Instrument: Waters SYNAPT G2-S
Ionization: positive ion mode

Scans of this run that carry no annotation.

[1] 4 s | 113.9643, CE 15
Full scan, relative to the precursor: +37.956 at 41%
102.442 100

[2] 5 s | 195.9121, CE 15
106.065 100
121.028 31
138.066 44
157.121 31
159.959 38
160.940 37
180.082 31

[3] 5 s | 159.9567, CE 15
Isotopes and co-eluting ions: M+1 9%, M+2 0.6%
138.565 100
147.075 91

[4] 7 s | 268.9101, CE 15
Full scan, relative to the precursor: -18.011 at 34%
112.920 21
129.068 24
132.906 37
149.907 76
163.830 49
166.931 100
170.906 23
172.859 25
192.914 47
210.878 63
228.114 20
232.908 22
247.916 22
254.141 28

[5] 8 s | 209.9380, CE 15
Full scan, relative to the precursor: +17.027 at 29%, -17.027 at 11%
100.930 23
112.049 20
116.949 40
118.119 37
122.947 25
130.977 33
132.906 100
149.904 27
150.904 34
150.914 33
151.916 49
167.906 39
191.937 29
196.896 24

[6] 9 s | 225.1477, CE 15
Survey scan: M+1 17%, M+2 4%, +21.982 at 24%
121.065 12
132.904 50
149.906 41
150.912 14
154.056 11
158.889 8
166.930 14
167.919 15
179.883 11
185.933 17
188.937 8
208.140 7
210.123 14
225.146 100

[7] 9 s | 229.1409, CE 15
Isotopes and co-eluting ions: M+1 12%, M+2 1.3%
130.964 23
132.903 100
141.945 13
143.041 16
148.936 19
150.915 36
151.903 12
156.100 16
159.110 14
173.932 47
177.090 25
191.938 32
191.945 12
201.923 16

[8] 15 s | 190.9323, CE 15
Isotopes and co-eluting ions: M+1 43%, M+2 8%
103.053 46
111.003 19
129.174 100
132.907 23
132.970 23
138.958 23
147.114 21
156.020 22
156.039 22
159.923 38
162.045 53
173.102 19
180.949 74

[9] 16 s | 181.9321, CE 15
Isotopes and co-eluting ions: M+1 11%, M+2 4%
100.955 40
121.076 65
123.921 55
124.153 73
143.070 100
155.116 45

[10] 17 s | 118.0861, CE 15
109.000 100

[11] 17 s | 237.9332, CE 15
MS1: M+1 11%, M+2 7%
128.981 15
130.909 9
132.905 93
133.911 100
149.904 20
149.909 9
150.912 15
150.917 41
151.921 52
156.887 10
167.920 15
180.084 11
195.910 11
234.291 21

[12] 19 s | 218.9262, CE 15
114.937 36
132.056 100
132.905 39
133.909 43
136.874 45
138.961 43
145.103 45
149.925 84
151.923 36
181.874 59
192.890 41
198.815 61
208.872 59
214.076 93

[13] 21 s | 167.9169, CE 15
112.954 69
127.887 97
152.384 100

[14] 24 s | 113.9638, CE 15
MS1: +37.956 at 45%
102.700 100

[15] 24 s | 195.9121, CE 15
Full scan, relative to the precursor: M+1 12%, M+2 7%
110.073 100
150.917 43
158.885 38
177.094 43

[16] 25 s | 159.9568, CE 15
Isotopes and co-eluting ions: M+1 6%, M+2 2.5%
105.067 100
119.957 84
133.063 95

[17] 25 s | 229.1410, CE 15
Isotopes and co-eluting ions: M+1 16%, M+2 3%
114.950 11
115.964 19
130.910 11
132.905 100
142.928 11
147.960 9
150.912 31
151.911 11
167.069 13
191.944 11
209.948 14
213.134 21

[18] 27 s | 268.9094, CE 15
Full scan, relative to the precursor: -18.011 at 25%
128.874 28
132.902 78
148.922 24
149.908 21
150.915 18
162.011 22
166.932 100
168.928 18
169.875 17
174.877 21
194.924 27
210.878 17
210.884 20
212.871 43

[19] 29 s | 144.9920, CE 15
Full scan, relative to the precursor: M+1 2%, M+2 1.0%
100.176 100
115.054 49
121.030 80
143.056 43

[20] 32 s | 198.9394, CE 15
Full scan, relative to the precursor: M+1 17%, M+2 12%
100.952 31
112.919 46
114.959 73
118.924 34
126.032 39
130.936 41
133.952 100
139.910 38
140.008 62
156.093 54
168.028 48
176.911 34
183.115 54
189.885 39

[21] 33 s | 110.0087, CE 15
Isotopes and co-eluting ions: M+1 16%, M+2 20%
101.384 100

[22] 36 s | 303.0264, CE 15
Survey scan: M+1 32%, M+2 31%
126.973 61
138.972 59
153.985 43
154.967 100
160.907 55
176.884 63
182.962 96
183.962 62
184.958 78
194.929 32
237.924 63
240.917 83
245.000 38
286.235 47

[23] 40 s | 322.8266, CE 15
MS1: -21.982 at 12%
108.049 65
136.899 69
140.068 46
154.002 52
163.018 63
164.921 48
164.931 100
183.083 42
200.040 38
258.994 83
263.011 38
265.972 60
269.136 44
275.890 56

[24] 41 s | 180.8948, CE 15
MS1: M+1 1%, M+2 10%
111.879 82
114.424 58
127.258 62
157.173 100

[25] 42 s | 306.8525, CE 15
122.092 3
129.102 2
156.079 3
163.970 3
166.084 100
167.089 5
190.058 3
262.071 3

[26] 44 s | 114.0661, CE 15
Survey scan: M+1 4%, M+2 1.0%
101.083 2
114.066 100

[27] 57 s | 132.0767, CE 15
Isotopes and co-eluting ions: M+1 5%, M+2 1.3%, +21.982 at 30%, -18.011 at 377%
114.062 70
132.074 100

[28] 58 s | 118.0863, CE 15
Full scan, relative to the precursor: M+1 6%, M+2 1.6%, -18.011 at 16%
118.086 100

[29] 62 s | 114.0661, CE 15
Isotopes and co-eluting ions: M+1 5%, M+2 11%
114.068 62
114.333 100

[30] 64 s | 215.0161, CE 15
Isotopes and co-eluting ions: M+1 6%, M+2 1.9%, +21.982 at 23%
100.047 16
100.078 18
101.060 19
111.043 18
112.074 27
115.068 18
117.048 24
130.048 16
135.033 18
136.075 17
140.070 25
143.056 26
158.081 100
171.152 31

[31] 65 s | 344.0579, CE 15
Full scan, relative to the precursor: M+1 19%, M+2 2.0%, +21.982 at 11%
100.077 57
125.006 42
163.006 63
175.110 37
175.924 61
186.091 43
215.016 75
217.998 57
237.999 37
247.994 100
277.174 59
280.134 40
299.087 39
344.059 90

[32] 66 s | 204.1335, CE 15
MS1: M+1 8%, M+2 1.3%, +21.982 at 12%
102.024 30
119.014 35
119.036 20
121.050 23
124.991 38
130.065 67
132.057 28
133.085 34
145.018 29
157.076 53
158.129 100
160.082 29
177.062 27
188.053 20

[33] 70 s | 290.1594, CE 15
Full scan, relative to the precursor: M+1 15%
111.045 100
112.953 24
117.073 44
125.072 37
133.032 24
137.055 32
137.987 25
152.984 31
174.096 32
183.006 25
191.952 28
212.084 33
213.077 36
215.102 29

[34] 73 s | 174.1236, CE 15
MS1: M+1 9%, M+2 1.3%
113.057 65
115.028 65
115.847 63
116.047 40
118.921 35
122.080 47
126.967 56
130.070 58
131.087 47
132.945 56
134.061 70
146.057 63
149.021 61
174.125 100

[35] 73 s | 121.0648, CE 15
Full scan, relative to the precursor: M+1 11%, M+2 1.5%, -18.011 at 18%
103.055 100

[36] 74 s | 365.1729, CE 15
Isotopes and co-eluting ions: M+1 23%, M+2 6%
106.115 68
117.084 25
124.007 25
144.980 26
150.057 42
156.075 35
185.081 57
190.977 28
194.963 39
224.081 35
241.148 29
278.984 38
292.089 31
365.171 100

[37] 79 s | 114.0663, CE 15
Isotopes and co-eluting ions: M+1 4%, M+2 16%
114.065 100

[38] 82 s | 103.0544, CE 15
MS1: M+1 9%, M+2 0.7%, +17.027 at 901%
103.057 100

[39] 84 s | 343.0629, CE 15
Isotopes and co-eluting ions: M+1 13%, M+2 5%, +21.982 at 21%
107.062 100
111.969 71
172.201 73
174.974 88
195.045 69
197.059 65
204.190 75
206.992 63
216.967 69
234.141 86
236.993 67
257.136 65
286.005 65
324.987 86

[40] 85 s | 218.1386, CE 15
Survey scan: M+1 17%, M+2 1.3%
103.055 8
104.049 7
107.052 4
118.919 4
130.065 100
131.067 6
132.045 47
137.060 4
137.091 4
157.076 40
158.060 48
158.080 4
159.063 4
175.090 12

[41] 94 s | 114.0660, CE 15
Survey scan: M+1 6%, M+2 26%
114.289 100

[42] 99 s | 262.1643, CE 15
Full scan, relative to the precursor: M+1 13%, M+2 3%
103.037 6
107.050 8
129.032 7
144.102 100
145.050 39
145.105 15
147.078 8
148.089 6
161.132 7
185.080 12
205.000 9
218.092 8
221.011 8
262.165 93

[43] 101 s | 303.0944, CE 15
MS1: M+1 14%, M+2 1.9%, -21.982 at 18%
100.075 43
109.066 55
122.070 62
142.079 19
144.045 34
147.942 25
151.955 21
165.021 21
175.021 20
192.104 26
197.084 29
199.987 26
225.075 22
303.094 100

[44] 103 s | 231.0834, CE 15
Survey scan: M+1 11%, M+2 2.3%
125.965 6
126.025 6
126.066 4
128.059 8
144.099 4
145.105 4
154.064 7
156.082 11
157.088 4
158.082 5
167.072 9
168.081 5
184.065 8
231.084 100

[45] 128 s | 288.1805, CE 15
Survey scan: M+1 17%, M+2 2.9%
107.051 54
115.052 39
117.061 42
120.969 28
130.085 61
144.100 39
145.031 25
147.065 27
185.094 25
192.064 28
219.991 27
229.091 25
231.118 100
245.074 27

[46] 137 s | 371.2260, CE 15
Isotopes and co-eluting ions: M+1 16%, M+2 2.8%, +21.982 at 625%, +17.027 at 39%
146.094 30
181.074 27
188.038 50
191.039 37
197.165 100
199.087 44
206.868 27
228.090 25
238.099 23
259.075 41
259.727 46
281.099 30
285.150 24
311.142 27

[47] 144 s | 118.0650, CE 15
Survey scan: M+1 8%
103.054 100

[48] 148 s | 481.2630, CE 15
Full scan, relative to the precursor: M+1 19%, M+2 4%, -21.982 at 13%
481.263 100

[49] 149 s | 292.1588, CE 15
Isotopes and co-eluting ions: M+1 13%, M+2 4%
103.054 80
105.033 77
105.070 69
110.024 67
126.006 64
128.064 86
130.066 65
135.042 63
141.068 62
142.066 61
144.044 80
190.091 63
245.092 100
292.156 61

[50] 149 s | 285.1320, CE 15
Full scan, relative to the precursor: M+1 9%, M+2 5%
103.023 44
120.080 65
123.012 38
130.063 100
130.068 38
139.111 43
153.135 76
162.966 38
165.093 43
178.932 40
194.974 42
216.079 51
241.133 44
247.134 49

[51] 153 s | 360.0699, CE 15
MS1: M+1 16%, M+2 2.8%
110.977 49
120.079 40
128.151 79
139.115 54
155.995 54
171.997 100
172.117 46
179.971 40
187.010 44
194.156 55
197.127 41
212.037 41
227.122 43
270.045 62

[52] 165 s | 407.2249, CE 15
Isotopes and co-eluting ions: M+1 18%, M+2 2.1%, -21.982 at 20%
119.084 97
119.093 65
133.102 45
142.079 41
163.008 68
175.146 37
179.002 86
180.011 45
204.980 41
226.970 100
235.167 93
235.177 55
259.025 38
392.240 46

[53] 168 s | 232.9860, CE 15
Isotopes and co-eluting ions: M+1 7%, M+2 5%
116.053 98
119.089 93
128.062 56
129.069 100
130.064 88
133.983 70
134.104 60
150.030 51
150.981 56
171.085 52
179.107 84
187.219 51
193.138 74
204.095 65

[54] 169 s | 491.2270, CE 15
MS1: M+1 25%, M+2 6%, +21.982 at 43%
148.986 45
163.009 100
172.053 62
193.088 52
214.075 69
224.039 43
235.148 45
264.110 55
282.052 46
283.155 55
306.166 46
335.825 49
386.474 83
448.418 49

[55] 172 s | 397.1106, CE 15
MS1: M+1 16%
131.085 6
137.064 4
160.967 4
176.964 9
210.105 4
221.079 100
222.081 16
223.066 8
223.098 4
233.010 4
269.007 4
272.189 9
320.030 6
329.991 8

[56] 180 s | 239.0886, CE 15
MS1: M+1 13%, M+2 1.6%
105.069 100
111.046 67
119.048 59
122.987 78
126.973 63
128.061 73
139.952 73
145.064 59
149.096 84
160.112 63
172.999 82
187.990 73
197.077 71
239.089 90

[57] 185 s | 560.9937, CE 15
142.020 84
182.083 68
213.164 59
231.081 57
238.069 100
260.103 71
316.052 61
362.706 98
386.184 66
438.172 66
442.108 61
452.189 64
461.110 59
486.303 89

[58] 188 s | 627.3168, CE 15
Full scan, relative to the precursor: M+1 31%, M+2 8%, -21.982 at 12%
242.229 3
326.080 2
328.169 2
427.184 2
439.223 4
493.505 2
527.567 3
539.256 3
569.310 7
569.320 6
570.313 5
596.715 3
613.131 2
627.315 100

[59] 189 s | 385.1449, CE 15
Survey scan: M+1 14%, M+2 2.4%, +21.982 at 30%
113.941 43
119.966 44
147.997 55
162.118 84
181.017 46
200.058 48
209.117 100
259.004 45
264.096 44
268.952 52
304.217 44
327.082 48
376.354 48
385.140 56

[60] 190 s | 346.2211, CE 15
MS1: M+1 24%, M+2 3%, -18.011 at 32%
135.116 22
139.111 41
144.101 52
153.129 32
163.975 25
169.118 22
182.061 23
184.197 21
217.117 22
241.143 28
246.000 23
285.164 23
310.097 23
346.219 100

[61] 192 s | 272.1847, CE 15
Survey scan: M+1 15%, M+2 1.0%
130.048 67
132.907 96
145.077 82
151.006 87
155.086 100
167.070 97
171.023 85
191.058 74
193.054 82
199.134 90
217.026 97
263.108 90
267.067 67
272.186 75

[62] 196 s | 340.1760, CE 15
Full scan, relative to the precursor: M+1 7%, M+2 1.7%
110.979 38
133.036 100
154.999 57
170.976 38
188.961 45
199.996 42
239.949 47
241.013 40
259.103 48
299.038 52
308.241 48
311.079 45
331.239 65
340.172 78

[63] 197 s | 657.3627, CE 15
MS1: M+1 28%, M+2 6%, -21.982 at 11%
625.052 1
643.806 1
657.363 100

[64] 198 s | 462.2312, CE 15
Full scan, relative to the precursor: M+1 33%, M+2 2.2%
118.074 17
119.019 18
196.948 19
207.066 27
227.134 18
247.025 18
286.196 21
286.204 100
289.088 19
289.101 17
301.100 24
331.053 19
421.060 17
444.317 24

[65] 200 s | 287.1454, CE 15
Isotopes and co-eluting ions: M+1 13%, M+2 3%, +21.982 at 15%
105.068 11
126.970 7
131.048 11
132.943 8
133.101 8
137.999 6
151.052 9
192.909 7
196.030 9
201.102 6
209.937 7
215.126 19
247.129 8
287.145 100

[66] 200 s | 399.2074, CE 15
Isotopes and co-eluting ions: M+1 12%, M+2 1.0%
117.069 27
125.169 26
139.975 21
148.054 24
149.098 28
195.075 33
207.068 100
213.984 33
225.076 35
245.083 45
257.079 20
349.406 30
361.299 35
399.209 93

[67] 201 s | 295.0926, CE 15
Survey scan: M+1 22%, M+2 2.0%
105.032 32
130.063 50
137.059 44
140.986 34
162.014 26
166.932 39
173.027 29
217.070 42
219.033 34
224.095 39
236.151 29
253.074 37
262.051 29
295.089 100

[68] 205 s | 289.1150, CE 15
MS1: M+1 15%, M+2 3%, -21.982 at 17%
103.054 19
105.062 23
115.054 100
130.986 22
131.047 36
143.049 42
158.046 29
160.051 49
160.056 29
174.981 19
175.076 21
188.048 53
191.930 19
203.072 71

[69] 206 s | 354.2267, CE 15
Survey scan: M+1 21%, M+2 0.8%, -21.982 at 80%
113.068 46
134.973 48
148.972 75
151.993 59
157.052 72
163.995 56
169.081 46
197.915 57
225.050 49
230.098 62
236.177 54
237.044 100
251.015 49
296.019 49

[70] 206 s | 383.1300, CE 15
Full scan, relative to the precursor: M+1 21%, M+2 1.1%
118.979 59
132.057 43
141.069 46
148.000 76
163.006 71
171.994 72
200.117 57
207.099 43
211.129 100
225.044 50
226.948 63
250.075 68
253.013 93
281.854 49

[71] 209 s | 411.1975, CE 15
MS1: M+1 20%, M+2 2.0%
101.040 8
107.084 9
121.100 11
135.114 28
187.005 9
193.055 12
199.019 20
205.158 12
235.167 100
283.230 8
293.086 10
325.018 11
356.395 16
411.196 29

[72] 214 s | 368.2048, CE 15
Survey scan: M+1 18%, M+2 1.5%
105.068 33
133.982 36
143.072 73
170.060 88
171.031 33
189.950 40
198.093 39
199.045 64
204.059 39
210.023 100
212.006 37
225.040 35
288.054 73
288.061 42

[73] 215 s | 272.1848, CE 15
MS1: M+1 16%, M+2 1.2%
113.986 51
132.904 36
147.997 31
150.008 28
169.076 43
170.060 100
170.979 28
178.979 44
178.992 33
179.036 30
188.999 34
200.106 52
209.085 42
231.952 34

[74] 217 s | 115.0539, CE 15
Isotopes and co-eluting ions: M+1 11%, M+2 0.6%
115.052 34
115.058 100

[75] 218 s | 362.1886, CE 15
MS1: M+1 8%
105.001 52
126.971 83
155.058 54
158.035 67
176.066 54
176.104 58
177.081 65
189.094 75
192.001 69
208.886 77
210.268 67
221.104 63
259.260 56
315.147 100

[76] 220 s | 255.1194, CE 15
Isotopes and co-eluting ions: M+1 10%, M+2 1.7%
120.996 67
132.907 69
136.933 86
145.063 100
149.906 47
166.934 57
168.922 51
170.000 47
179.038 51
197.144 56
202.106 51
210.811 58
233.262 79
235.066 51

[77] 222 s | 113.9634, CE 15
114.064 100

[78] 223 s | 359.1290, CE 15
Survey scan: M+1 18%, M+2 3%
126.948 27
134.984 22
140.045 32
144.078 28
159.013 26
159.049 43
177.021 39
183.101 100
209.130 26
250.028 25
259.085 33
275.064 23
277.045 41
320.070 22

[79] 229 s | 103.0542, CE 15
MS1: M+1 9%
103.053 100

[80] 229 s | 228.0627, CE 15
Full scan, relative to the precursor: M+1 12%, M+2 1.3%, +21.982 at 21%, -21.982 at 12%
105.035 52
105.069 35
125.951 61
127.056 35
132.902 78
142.079 78
142.086 100
147.116 61
159.994 51
169.103 37
175.108 61
181.069 43
187.004 45
188.007 64

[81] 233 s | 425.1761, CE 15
197.131 34
203.107 63
207.102 67
229.784 39
245.115 47
248.112 33
249.108 73
249.143 74
249.152 32
253.139 58
302.999 34
310.936 39
403.803 33
425.182 100

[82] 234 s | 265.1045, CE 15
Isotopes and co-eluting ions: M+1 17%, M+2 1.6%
130.050 28
132.904 46
133.910 100
143.018 40
145.065 33
146.049 31
148.919 45
150.917 48
156.888 31
157.100 34
184.102 31
184.883 44
202.254 37
227.059 30

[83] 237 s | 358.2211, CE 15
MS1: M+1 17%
133.102 53
170.085 27
171.090 32
199.085 79
199.125 36
200.095 46
213.099 42
227.081 23
241.094 35
255.110 22
255.116 28
257.126 32
273.125 100
301.118 61

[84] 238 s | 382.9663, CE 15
117.001 100
144.104 79
206.044 82
206.114 95
207.097 79
209.212 87
221.158 85
255.069 82
263.089 82
281.149 85
313.002 74
325.313 97
343.091 77
374.829 82

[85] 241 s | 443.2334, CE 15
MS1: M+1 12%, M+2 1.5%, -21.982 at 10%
119.086 38
123.008 32
137.984 28
202.082 43
209.083 45
218.048 28
231.106 28
270.116 31
309.009 28
319.197 30
325.149 52
367.177 27
376.112 51
443.231 100

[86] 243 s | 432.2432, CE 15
110.975 100
172.995 69
209.087 67
226.983 47
227.025 63
257.083 47
257.115 61
282.105 41
286.036 47
328.081 53
348.981 57
374.092 61
385.115 43
391.128 41

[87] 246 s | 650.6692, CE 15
325.201 46
330.050 67
347.076 46
380.138 56
458.656 52
463.144 66
480.460 80
535.747 80
567.212 80
569.972 100
582.256 69
600.067 49
631.565 52
644.998 80

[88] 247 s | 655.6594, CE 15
135.002 41
146.028 95
167.030 66
203.177 36
227.059 100
285.223 36
291.128 64
321.167 40
407.165 35
429.337 43
467.155 35
559.055 45
613.369 40
653.686 46

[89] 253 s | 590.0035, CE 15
114.093 50
156.115 38
159.110 56
159.115 100
181.869 37
193.067 44
215.101 37
276.162 45
392.733 38
446.016 35
460.781 33
522.955 36
543.323 42
584.342 39

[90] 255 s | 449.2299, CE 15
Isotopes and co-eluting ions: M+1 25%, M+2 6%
125.096 46
145.018 36
148.989 34
161.057 33
177.020 100
179.036 95
217.092 45
223.013 34
227.056 36
229.050 51
275.159 39
277.178 85
364.726 39
449.229 48

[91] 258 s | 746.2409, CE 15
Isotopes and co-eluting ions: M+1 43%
147.996 37
225.057 45
266.059 86
267.068 70
279.068 67
284.069 56
285.077 45
292.075 58
297.078 43
310.085 87
383.076 60
400.080 91
401.088 100
403.086 39
